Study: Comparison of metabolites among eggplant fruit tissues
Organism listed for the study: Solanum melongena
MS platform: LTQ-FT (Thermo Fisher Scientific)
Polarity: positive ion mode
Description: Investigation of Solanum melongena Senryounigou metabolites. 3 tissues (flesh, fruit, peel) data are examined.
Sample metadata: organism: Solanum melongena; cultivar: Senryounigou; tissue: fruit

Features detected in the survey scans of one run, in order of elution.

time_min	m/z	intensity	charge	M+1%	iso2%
31.00	1118.629	1.6e3	-	-	-
31.00	724.493	1.6e3	-	-	-
31.00	189.015	8.2e2	-	-	-
31.00	1102.580	8.0e2	-	-	-
31.00	117.590	7.9e2	-	-	-
31.00	1101.898	7.6e2	-	-	-
31.04	541.282	2.3e3	-	-	-
31.04	293.211	1.5e3	-	-	-
31.04	715.590	9.1e2	-	-	-
31.09	1119.779	1.9e3	-	-	-
31.13	611.290	7.7e2	-	-	-
31.18	266.232	2.0e3	-	-	-
31.18	710.484	1.7e3	-	-	-
31.18	224.186	1.1e3	-	-	-
31.18	608.775	1.1e3	-	-	-
31.18	715.540	1.0e3	-	-	-
31.18	625.249	7.2e2	-	-	-
31.22	664.305	2.9e3	-	-	-
31.22	1118.773	2.6e3	-	-	-
31.22	714.468	6.3e2	-	-	-
31.26	376.032	1.8e3	-	-	-
31.26	715.576	1.2e3	-	-	-
31.26	405.448	9.0e2	-	-	-
31.26	559.344	7.0e2	-	-	-
31.26	378.056	5.4e2	-	-	-
31.31	726.508	1.7e3	-	-	-
31.31	1142.657	1.2e3	-	-	-
31.31	810.308	6.1e2	-	-	-
31.31	376.059	5.4e2	-	-	-
31.35	663.311	1.7e3	-	-	-
31.35	1147.758	1.5e3	-	-	-
31.35	1123.594	1.4e3	-	-	-
31.35	663.320	1.3e3	-	-	-
31.35	663.272	1.2e3	-	-	-
31.35	714.605	8.5e2	-	-	-
31.35	725.496	7.3e2	-	-	-
31.35	663.335	7.0e2	-	-	-
31.39	564.338	2.6e3	-	-	-
31.39	1124.708	2.2e3	-	-	-
31.39	378.016	2.0e3	-	-	-
